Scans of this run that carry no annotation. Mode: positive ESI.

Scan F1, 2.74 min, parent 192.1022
mz,intensity
107.0723,12
108.0804,9
134.0605,34
135.0415,15
138.0646,19
149.0835,26
150.0917,49
174.0932,10
181.0720,5
192.1013,100

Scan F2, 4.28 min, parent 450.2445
mz,intensity
89.0624,7
133.0858,9
177.1139,8
262.1200,6
447.2384,27
447.7358,11
448.2384,8
450.2438,100

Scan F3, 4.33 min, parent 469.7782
mz,intensity
89.0624,100
184.0729,73
328.1721,82

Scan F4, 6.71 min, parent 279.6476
mz,intensity
86.0981,19
104.1080,26
110.9760,14
125.0007,69
131.0009,16
136.9305,19
172.9528,15
180.9582,17
181.0253,17
184.0723,100
190.9648,16
216.9776,27
240.1000,40
257.1044,17

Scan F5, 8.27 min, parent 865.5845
mz,intensity
97.1033,3
111.1178,4
267.2692,5
341.3103,4
603.5443,10
604.5403,5
605.5534,100
606.5572,49
607.5556,10

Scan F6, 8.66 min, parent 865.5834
mz,intensity
83.0872,3
109.1018,3
265.2501,4
267.2655,3
341.3038,6
342.3083,3
603.5345,11
604.5303,4
605.5519,100
606.5577,45
607.5560,8
751.5302,3
810.6011,3
862.5375,2

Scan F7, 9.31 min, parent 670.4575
mz,intensity
97.1018,4
283.2634,5
575.5079,12
577.5207,5
667.3987,6
668.4108,5
670.4576,100

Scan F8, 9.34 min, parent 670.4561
mz,intensity
313.2758,5
575.5028,9
576.5138,4
577.5311,4
667.4011,7
668.4025,6
670.4554,100

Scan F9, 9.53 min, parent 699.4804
mz,intensity
95.0882,6
123.1202,4
247.2458,4
263.2394,8
265.2491,8
339.2867,4
575.5069,6
577.5164,15
599.5090,9
601.5203,21
602.5246,4
603.5452,18
604.5363,8
699.4752,100

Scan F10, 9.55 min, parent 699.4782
mz,intensity
109.1002,5
135.1166,4
155.0131,5
265.2557,5
339.2888,5
573.4975,4
575.5104,4
577.5255,16
599.4946,8
601.5228,26
602.5229,10
603.5364,23
604.5351,6
699.4769,100

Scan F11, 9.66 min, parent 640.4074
mz,intensity
617.4103,9
617.9135,5
640.4082,100

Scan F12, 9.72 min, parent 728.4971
mz,intensity
81.0729,4
148.9984,9
183.0405,6
265.2530,5
339.2912,3
599.5027,5
600.5035,3
601.5188,9
602.5222,3
603.5348,49
604.5386,19
605.5465,3
726.4997,6
728.4971,100

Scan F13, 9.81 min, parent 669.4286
mz,intensity
87.0456,5
283.2635,4
575.5049,12
622.0277,5
646.4341,6
646.9348,5
647.4324,6
667.4063,16
669.4283,100

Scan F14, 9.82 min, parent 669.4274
mz,intensity
573.4952,4
575.5123,4
622.0335,3
646.4222,5
646.9282,5
667.4064,17
669.4316,100

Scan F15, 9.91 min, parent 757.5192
mz,intensity
117.0927,5
175.1333,3
184.0735,100
185.0770,6
186.0819,3
575.5110,3
577.5098,3
629.5526,4
630.5519,2
755.4575,12
757.5199,97

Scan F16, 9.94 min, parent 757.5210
mz,intensity
109.1023,2
184.0741,71
185.0802,3
629.5488,3
755.4534,7
757.5209,100

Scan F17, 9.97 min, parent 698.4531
mz,intensity
87.0463,3
135.1135,3
203.1349,3
263.2323,3
265.2543,3
575.5076,5
577.5212,9
599.5011,12
600.5089,5
601.5153,20
603.5346,20
604.5430,4
675.9532,7
698.4528,100

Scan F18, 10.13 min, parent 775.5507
mz,intensity
117.0929,21
157.1059,15
157.1219,12
175.1325,15
184.0741,36
186.1272,11
313.1984,13
389.2515,24
447.2924,25
505.3379,17
621.4244,16
633.5839,100
634.5875,37
679.4609,15

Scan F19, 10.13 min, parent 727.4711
mz,intensity
148.9962,8
265.2499,6
339.2878,5
577.5164,6
599.5036,9
600.5087,5
601.5175,4
603.5335,46
604.5376,17
605.5425,4
704.4699,8
704.9675,3
725.5087,9
727.4707,100

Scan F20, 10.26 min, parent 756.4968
mz,intensity
184.0742,84
337.1084,5
629.5512,9
733.4940,11
753.5235,4
756.4931,100

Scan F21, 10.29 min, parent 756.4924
mz,intensity
87.0446,2
148.9998,4
184.0747,33
591.3786,3
626.5175,2
629.5480,3
630.5564,4
733.4972,5
734.0032,2
734.4990,2
753.5245,3
756.4923,100

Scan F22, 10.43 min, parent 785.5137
mz,intensity
86.0986,1
125.0016,1
184.0216,1
184.0743,100
185.0765,5
603.5388,1
785.5132,13

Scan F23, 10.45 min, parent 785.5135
mz,intensity
125.0032,1
184.0740,100
185.0773,5
603.5275,2
785.5155,26

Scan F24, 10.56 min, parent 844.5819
mz,intensity
99.0820,1
157.1022,1
184.0755,6
233.1719,1
331.2141,1
389.2518,1
447.2927,3
505.3372,2
563.3808,2
621.4191,2
679.4692,1
737.5068,2
844.5805,100

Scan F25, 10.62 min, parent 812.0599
mz,intensity
125.0003,1
146.9792,2
184.0742,100
185.0759,4
200.1203,1
417.2498,2
475.2866,2
533.3246,1
591.3761,1
627.5288,1
671.5995,2
685.6085,1
751.5248,1
791.5370,4

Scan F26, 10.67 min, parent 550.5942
mz,intensity
298.3125,6
494.0096,2
550.5944,100

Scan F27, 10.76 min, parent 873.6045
mz,intensity
117.0906,2
121.0995,3
198.1561,3
233.1784,2
244.1651,4
447.2981,3
505.3401,3
563.3799,3
577.5219,3
597.4929,2
598.4879,2
621.4146,2
679.4670,3
873.6021,100

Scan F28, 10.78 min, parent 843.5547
mz,intensity
87.0459,3
184.0732,6
200.1223,4
203.1312,2
417.2423,4
475.2953,2
533.3317,2
591.3703,3
649.4080,3
765.5027,3
820.5580,2
821.0525,3
841.5787,3
843.5552,100

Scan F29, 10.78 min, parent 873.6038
mz,intensity
99.0820,2
117.0937,3
186.1243,3
233.1809,3
389.2525,2
447.2857,4
597.4954,4
598.4880,2
615.4998,3
621.4250,4
679.4609,3
737.5013,2
795.5380,2
873.6022,100

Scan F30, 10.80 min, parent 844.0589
mz,intensity
184.0757,5
200.1186,2
341.1944,2
359.2028,2
475.2862,2
533.3277,3
591.3698,3
649.4134,2
707.4539,3
765.5036,2
820.5519,4
821.0459,2
841.5771,2
844.0560,100

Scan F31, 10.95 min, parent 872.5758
mz,intensity
87.0465,2
99.0836,2
258.1662,2
417.2465,2
475.2941,2
533.3322,4
591.3779,3
649.4149,3
707.4767,2
765.5005,4
823.5369,3
849.5798,3
870.5940,2
872.5779,100

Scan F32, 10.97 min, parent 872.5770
mz,intensity
87.0467,3
200.1240,4
359.2064,2
417.2356,2
475.2898,5
533.3238,2
591.3709,4
649.4149,4
650.4196,2
707.4478,2
765.4987,3
821.5399,2
823.5123,2
872.5772,100

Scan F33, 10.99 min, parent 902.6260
mz,intensity
157.1109,2
186.1270,2
389.2562,3
448.2913,2
505.3381,2
563.3720,4
599.4989,2
602.5275,2
679.4586,3
737.5201,2
899.7136,4
900.7006,2
902.6247,100

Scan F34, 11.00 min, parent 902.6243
mz,intensity
175.1311,4
186.1220,3
233.1759,2
331.2050,2
621.4258,2
679.4559,5
899.7101,3
900.1305,4
902.6232,100

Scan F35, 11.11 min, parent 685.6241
mz,intensity
355.2999,8
384.3260,51
385.3320,23
386.3418,100
387.3448,25
401.3526,22
403.3657,29
457.1946,8
513.2581,18
514.2585,7
569.3180,10
625.3773,9
667.6155,17
668.6161,10

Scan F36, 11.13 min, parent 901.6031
mz,intensity
87.0465,3
417.2486,4
475.2900,3
533.3386,2
591.3666,3
595.4715,2
649.4091,4
707.4591,4
765.4962,3
823.5290,2
899.1175,3
899.6243,3
899.7082,3
901.5960,100

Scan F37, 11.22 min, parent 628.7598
mz,intensity
447.2932,8
466.2991,3
525.3601,4
625.3846,3
628.7607,100

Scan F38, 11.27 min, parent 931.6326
mz,intensity
335.1517,6
337.1582,6
389.2494,2
533.3289,2
573.4887,4
591.3698,4
595.4767,7
597.4916,3
599.5102,7
600.5112,2
649.4193,3
707.4569,2
795.5444,4
931.6351,100

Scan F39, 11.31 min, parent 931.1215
mz,intensity
335.1512,3
417.2495,2
475.2997,4
533.3586,2
573.4882,2
591.3796,3
595.4755,4
599.5036,4
600.5056,3
649.4211,3
707.4578,4
873.6965,2
929.1475,2
931.1195,100

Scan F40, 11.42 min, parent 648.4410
mz,intensity
337.1078,5
563.3804,3
648.4413,100

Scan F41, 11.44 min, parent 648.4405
mz,intensity
438.2854,2
447.2920,2
505.3336,3
648.4423,100

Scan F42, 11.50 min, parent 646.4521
mz,intensity
409.2628,100
467.3080,96
496.3336,89
563.3777,93
621.4111,84
643.5747,80

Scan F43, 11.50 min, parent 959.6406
mz,intensity
200.1236,3
206.1420,3
505.3307,3
707.4472,5
765.4958,3
899.7028,7
900.7181,3
959.6398,100

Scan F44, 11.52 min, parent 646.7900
mz,intensity
409.2731,46
467.3142,46
496.3325,48
563.3798,63
632.0899,100

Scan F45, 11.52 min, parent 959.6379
mz,intensity
87.0448,3
99.0822,4
157.1231,3
186.1261,2
533.3296,2
591.3804,2
649.4187,3
765.5100,3
823.5286,2
881.5927,2
899.7077,4
900.7169,5
959.6403,100

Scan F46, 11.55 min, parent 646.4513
mz,intensity
438.2823,100

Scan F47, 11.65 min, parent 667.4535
mz,intensity
666.5352,3
666.7733,30
667.1044,36
667.4112,66
667.4491,74
667.7064,4
667.7866,100

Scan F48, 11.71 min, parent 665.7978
mz,intensity
380.2536,95
505.3365,93
651.7744,100

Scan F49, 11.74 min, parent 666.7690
mz,intensity
394.2422,4
438.2877,6
447.2893,5
452.2925,4
621.4200,6
649.4086,4
651.4277,5
651.7696,6
663.4549,5
666.7721,100

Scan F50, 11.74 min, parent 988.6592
mz,intensity
475.2851,8
649.4164,5
986.1796,6
988.6625,100

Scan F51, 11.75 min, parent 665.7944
mz,intensity
409.2687,88
438.2877,92
505.3313,59
651.7584,97
652.1026,100

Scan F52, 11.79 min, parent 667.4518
mz,intensity
117.0904,2
351.2231,2
409.2599,2
438.2918,1
447.2939,1
467.3165,1
496.2719,1
496.3388,1
563.3760,1
621.4187,1
651.7725,1
667.4517,100

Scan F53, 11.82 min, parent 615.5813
mz,intensity
612.3967,4
615.5815,100

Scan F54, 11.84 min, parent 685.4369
mz,intensity
685.4365,100

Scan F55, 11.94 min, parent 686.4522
mz,intensity
670.7834,5
671.1222,4
671.4617,4
683.3848,3
686.4510,100

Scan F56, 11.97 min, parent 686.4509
mz,intensity
496.3250,2
559.5043,3
671.1134,4
671.4519,3
683.4442,3
686.4504,100

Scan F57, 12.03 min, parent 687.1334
mz,intensity
351.2234,1
438.2840,2
496.3254,1
525.3559,1
670.7833,3
679.4615,2
684.4559,1
685.4385,12
687.1358,100

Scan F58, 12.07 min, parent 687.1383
mz,intensity
117.0960,1
322.2043,1
438.7945,1
467.3187,1
496.3326,1
670.7923,1
685.3813,2
685.4374,15
687.1362,100

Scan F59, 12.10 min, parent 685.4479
mz,intensity
313.1984,80
380.2458,83
505.3340,100
683.4493,78

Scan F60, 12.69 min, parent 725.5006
mz,intensity
148.9982,24
577.5314,6
599.4995,12
600.5025,4
625.5217,7
626.5114,6
685.4388,10
686.4353,5
723.4858,12
723.5974,5
725.4949,100

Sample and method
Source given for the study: food metagenome
Acquired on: maXis
Material: bulgur wheat
Study: GFOP - subsets - Qemistree
